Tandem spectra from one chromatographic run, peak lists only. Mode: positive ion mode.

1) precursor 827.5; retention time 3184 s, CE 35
productMz <- c(519.4, 549.4, 520.4, 550.4, 331.3, 809.5, 810.5, 769.4, 665.5, 332.3)
ab <- c(999, 506, 276, 130, 122, 93, 46, 27, 26, 23)

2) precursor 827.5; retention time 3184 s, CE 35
productMz <- c(519.4, 549.4, 520.4, 550.4, 331.3, 809.5, 810.5, 665.6, 769.5, 332.4)
ab <- c(999, 500, 294, 138, 127, 81, 55, 35, 24, 23)

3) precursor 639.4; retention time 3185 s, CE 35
productMz <- c(581.4, 547.5, 533.4, 475.4, 489.5, 621.4, 441.3, 383.3)
ab <- c(999, 204, 103, 57, 55, 42, 38, 28)

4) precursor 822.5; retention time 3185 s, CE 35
productMz <- c(657.6, 658.5, 804.6, 655.6, 625.5, 679.7, 656.7, 777.1, 565.6, 787.5)
ab <- c(999, 701, 623, 517, 512, 462, 434, 410, 367, 351)

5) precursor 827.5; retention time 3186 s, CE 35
productMz <- c(519.4, 549.4, 520.5, 550.4, 331.3, 809.6, 810.6, 665.5)
ab <- c(999, 634, 257, 167, 143, 88, 53, 23)

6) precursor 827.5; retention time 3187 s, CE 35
productMz <- c(519.4, 549.4, 520.4, 550.4, 331.3, 809.6, 810.6, 665.5, 332.3, 769.5)
ab <- c(999, 783, 267, 225, 136, 106, 47, 29, 25, 24)

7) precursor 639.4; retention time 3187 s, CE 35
productMz <- c(581.4, 547.5, 533.4, 489.4, 475.4, 441.4, 621.6, 383.4)
ab <- c(999, 218, 122, 58, 56, 47, 41, 23)

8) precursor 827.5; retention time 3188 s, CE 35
productMz <- c(549.4, 519.4, 809.6, 331.3, 550.5, 520.4, 769.6, 665.5)
ab <- c(999, 928, 158, 138, 83, 49, 34, 22)

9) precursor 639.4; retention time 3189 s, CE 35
productMz <- c(581.4, 547.4, 533.6, 475.4, 489.5, 441.4, 621.4, 383.4)
ab <- c(999, 211, 113, 57, 54, 44, 41, 29)

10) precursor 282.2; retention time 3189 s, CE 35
productMz <- c(134.1, 211.1, 210.2, 170.1, 106.1)
ab <- c(999, 356, 162, 67, 23)

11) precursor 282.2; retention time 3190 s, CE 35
productMz <- c(134.1, 211.2, 210.3, 170.2, 106.1)
ab <- c(999, 320, 199, 72, 23)

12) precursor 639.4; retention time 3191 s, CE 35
productMz <- c(581.4, 547.5, 533.4, 475.4, 489.5, 441.3, 621.4, 383.4)
ab <- c(999, 220, 114, 64, 61, 38, 35, 22)

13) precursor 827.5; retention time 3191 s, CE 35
productMz <- c(549.4, 519.3, 809.5, 331.4, 550.3, 665.5, 769.5, 520.4)
ab <- c(999, 648, 97, 93, 31, 26, 21, 21)

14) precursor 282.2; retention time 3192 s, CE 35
productMz <- c(134.0, 211.1, 210.3, 135.1, 212.1, 170.2, 282.3, 106.0)
ab <- c(999, 303, 162, 85, 51, 49, 22, 21)

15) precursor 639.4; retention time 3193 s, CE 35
productMz <- c(581.5, 547.4, 533.5, 489.4, 475.5, 441.3, 621.6, 383.4)
ab <- c(999, 206, 113, 59, 56, 37, 27, 26)

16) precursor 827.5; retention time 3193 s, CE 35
productMz <- c(549.3, 519.4, 809.6, 331.2, 550.4, 665.6, 520.4)
ab <- c(999, 632, 109, 80, 60, 31, 27)

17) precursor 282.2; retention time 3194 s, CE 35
productMz <- c(134.1, 211.1, 210.2, 135.1, 170.1, 212.2, 106.0)
ab <- c(999, 304, 146, 87, 60, 51, 21)

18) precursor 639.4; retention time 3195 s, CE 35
productMz <- c(581.5, 547.5, 533.5, 475.5, 489.4, 441.4, 621.6, 383.4)
ab <- c(999, 183, 125, 64, 59, 42, 36, 25)

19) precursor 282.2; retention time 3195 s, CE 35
productMz <- c(134.1, 135.1, 211.3, 212.2, 210.3, 171.2, 170.2, 106.0)
ab <- c(999, 700, 385, 358, 97, 57, 49, 21)

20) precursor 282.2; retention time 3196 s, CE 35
productMz <- c(134.1, 211.1, 210.1, 135.1, 212.1, 170.2)
ab <- c(999, 359, 153, 90, 50, 50)

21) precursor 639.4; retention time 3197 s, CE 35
productMz <- c(581.5, 547.5, 533.5, 489.4, 475.5, 621.5, 441.4, 383.3)
ab <- c(999, 200, 125, 67, 58, 46, 41, 25)

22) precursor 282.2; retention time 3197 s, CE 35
productMz <- c(134.1, 135.1, 212.2, 211.2, 171.2, 210.2, 170.1, 265.1)
ab <- c(999, 724, 484, 360, 73, 69, 47, 40)

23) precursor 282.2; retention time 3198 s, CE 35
productMz <- c(134.0, 211.2, 210.2, 135.1, 212.2, 170.1)
ab <- c(999, 320, 130, 82, 58, 54)

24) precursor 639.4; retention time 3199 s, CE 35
productMz <- c(581.5, 547.5, 533.5, 475.5, 489.4, 621.6, 441.3)
ab <- c(999, 185, 119, 60, 56, 41, 35)

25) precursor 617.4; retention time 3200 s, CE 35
productMz <- c(599.5, 598.8, 559.4, 525.6, 557.7, 309.5, 335.5, 524.4, 403.2, 487.5)
ab <- c(999, 443, 375, 196, 190, 183, 140, 125, 105, 101)

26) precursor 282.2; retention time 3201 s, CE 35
productMz <- c(134.1, 211.2, 210.3, 170.1, 106.1)
ab <- c(999, 342, 183, 63, 21)

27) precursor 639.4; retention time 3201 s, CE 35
productMz <- c(581.5, 547.5, 533.5, 489.4, 475.4, 621.5, 441.4, 383.4)
ab <- c(999, 220, 118, 60, 57, 51, 47, 24)

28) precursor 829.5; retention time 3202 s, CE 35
productMz <- c(703.6, 811.5, 519.4, 743.5, 551.5, 783.6, 702.6, 742.5, 741.7, 701.7)
ab <- c(999, 643, 576, 571, 449, 432, 304, 291, 225, 154)

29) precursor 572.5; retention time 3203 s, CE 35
productMz <- c(554.5, 536.5, 552.5, 280.4, 518.6)
ab <- c(999, 112, 59, 34, 21)

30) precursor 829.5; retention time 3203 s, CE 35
productMz <- c(703.6, 783.5, 811.5, 519.4, 743.5, 742.5, 551.4, 759.6, 741.6, 702.6)
ab <- c(999, 769, 712, 623, 494, 460, 424, 247, 238, 238)

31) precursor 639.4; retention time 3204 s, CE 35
productMz <- c(581.4, 547.4, 533.5, 475.4, 489.4, 441.4, 621.6, 383.4)
ab <- c(999, 202, 105, 58, 50, 44, 42, 21)

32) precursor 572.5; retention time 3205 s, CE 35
productMz <- c(554.5, 536.4, 552.5, 280.5)
ab <- c(999, 114, 64, 38)

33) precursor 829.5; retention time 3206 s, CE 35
productMz <- c(783.5, 703.5, 811.6, 742.5, 519.4, 741.7, 551.4, 743.5, 759.6, 810.9)
ab <- c(999, 731, 576, 551, 503, 456, 394, 334, 314, 118)

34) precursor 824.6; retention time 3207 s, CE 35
productMz <- c(657.5, 658.6, 659.6, 805.7, 660.7, 806.6, 567.5, 777.8, 803.7, 568.6)
ab <- c(999, 435, 386, 341, 266, 227, 196, 139, 133, 130)

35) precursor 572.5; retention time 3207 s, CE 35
productMz <- c(554.6, 555.6, 552.6, 553.8, 536.5, 280.4, 537.5, 534.4)
ab <- c(999, 297, 288, 205, 108, 42, 34, 34)

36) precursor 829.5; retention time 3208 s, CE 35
productMz <- c(783.5, 703.6, 811.6, 519.4, 741.7, 742.6, 551.4, 759.6, 743.5, 702.6)
ab <- c(999, 587, 545, 469, 462, 455, 335, 304, 229, 101)

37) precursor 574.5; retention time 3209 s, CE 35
productMz <- c(554.5, 556.6, 555.6, 536.4, 280.4, 537.5, 518.4, 274.3, 538.5)
ab <- c(999, 964, 348, 182, 60, 45, 30, 24, 23)

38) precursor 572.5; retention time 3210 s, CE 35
productMz <- c(554.5, 536.5, 552.5, 280.4)
ab <- c(999, 102, 61, 30)

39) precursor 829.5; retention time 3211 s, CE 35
productMz <- c(783.5, 703.5, 811.6, 742.4, 519.4, 551.4, 759.6, 741.5, 743.5, 771.4)
ab <- c(999, 669, 605, 599, 424, 413, 378, 309, 149, 103)

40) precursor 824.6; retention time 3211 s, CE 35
productMz <- c(657.6, 659.5, 805.9, 567.5, 569.4, 658.6, 806.9, 803.7, 660.6, 611.7)
ab <- c(999, 606, 525, 350, 292, 290, 268, 216, 191, 171)

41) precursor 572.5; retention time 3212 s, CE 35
productMz <- c(554.5, 536.6, 552.6, 280.3)
ab <- c(999, 86, 60, 29)

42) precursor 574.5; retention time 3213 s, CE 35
productMz <- c(554.5, 556.6, 555.7, 536.5, 280.4, 262.4, 518.5, 538.5, 274.2, 537.5)
ab <- c(999, 990, 271, 192, 69, 33, 29, 24, 23, 23)

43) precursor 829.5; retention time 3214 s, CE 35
productMz <- c(783.6, 703.5, 742.5, 811.6, 551.3, 519.4, 741.5, 759.6, 811.0, 782.9)
ab <- c(999, 684, 513, 461, 447, 385, 349, 333, 165, 118)

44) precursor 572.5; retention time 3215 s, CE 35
productMz <- c(554.5, 536.5, 552.5, 280.3)
ab <- c(999, 102, 56, 31)

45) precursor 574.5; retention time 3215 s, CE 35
productMz <- c(554.5, 556.6, 555.7, 536.5, 280.4, 274.2, 518.5, 262.3, 538.5, 263.4)
ab <- c(999, 914, 315, 182, 50, 27, 26, 24, 21, 20)

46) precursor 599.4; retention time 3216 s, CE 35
productMz <- c(583.4, 582.4, 509.6, 508.5, 221.2, 352.5, 222.3, 565.4, 527.4, 507.7)
ab <- c(999, 747, 659, 581, 226, 150, 145, 134, 133, 130)

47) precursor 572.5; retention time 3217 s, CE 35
productMz <- c(554.5, 536.5, 552.5, 280.5)
ab <- c(999, 109, 56, 31)

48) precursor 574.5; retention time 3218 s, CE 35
productMz <- c(556.6, 554.6, 536.5, 555.7, 280.4, 518.7, 538.6, 262.6)
ab <- c(999, 973, 224, 224, 56, 29, 29, 28)

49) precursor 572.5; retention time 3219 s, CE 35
productMz <- c(554.5, 536.7, 552.5, 280.4)
ab <- c(999, 79, 55, 32)

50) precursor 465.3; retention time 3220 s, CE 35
productMz <- c(447.5, 171.2, 405.3, 309.4, 407.3, 293.3, 391.4, 406.3, 424.2, 363.3)
ab <- c(999, 702, 588, 427, 358, 297, 263, 234, 232, 223)

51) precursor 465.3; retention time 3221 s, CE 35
productMz <- c(447.6, 171.2, 405.4, 446.7, 407.4, 338.4, 279.3, 309.2, 377.4, 365.3)
ab <- c(999, 372, 313, 247, 213, 193, 157, 153, 137, 136)

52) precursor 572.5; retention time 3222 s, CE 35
productMz <- c(554.5, 536.5, 552.5, 280.3)
ab <- c(999, 115, 63, 30)

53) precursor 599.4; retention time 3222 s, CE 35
productMz <- c(583.5, 508.6, 582.5, 509.4, 507.8, 521.5, 221.2, 352.4, 353.4, 543.6)
ab <- c(999, 872, 857, 834, 327, 270, 199, 187, 179, 166)

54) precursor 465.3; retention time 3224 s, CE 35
productMz <- c(447.3, 171.2, 407.2, 405.4, 450.3, 419.4, 391.4, 338.5, 333.4, 429.3)
ab <- c(999, 696, 569, 560, 367, 247, 224, 215, 210, 209)

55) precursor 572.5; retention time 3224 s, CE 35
productMz <- c(554.5, 536.4, 552.5, 280.3)
ab <- c(999, 108, 65, 34)

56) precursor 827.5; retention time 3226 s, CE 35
productMz <- c(809.6, 519.4, 549.4, 729.5, 331.4, 531.3, 769.6)
ab <- c(999, 439, 136, 99, 87, 41, 22)

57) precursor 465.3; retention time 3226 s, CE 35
productMz <- c(447.2, 405.3, 407.3, 171.2, 419.4, 309.2, 448.2, 307.2, 429.3, 377.4)
ab <- c(999, 426, 341, 312, 194, 182, 159, 133, 117, 106)

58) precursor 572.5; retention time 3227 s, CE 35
productMz <- c(554.5, 536.5, 552.5, 280.3)
ab <- c(999, 94, 65, 30)

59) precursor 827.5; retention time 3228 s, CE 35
productMz <- c(809.5, 519.4, 549.4, 729.5, 331.3, 531.4, 769.5, 757.5)
ab <- c(999, 462, 180, 106, 88, 62, 29, 21)

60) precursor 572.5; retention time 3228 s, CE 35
productMz <- c(554.5, 536.5, 552.5, 280.4)
ab <- c(999, 97, 68, 32)

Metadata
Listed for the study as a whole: Medicago truncatula, blank sample
Mass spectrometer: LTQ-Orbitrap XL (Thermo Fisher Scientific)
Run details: organism: Medicago truncatula; tissue: shoot; treatment: 34S-labeled; cultivar: Jemalong A17
Dataset: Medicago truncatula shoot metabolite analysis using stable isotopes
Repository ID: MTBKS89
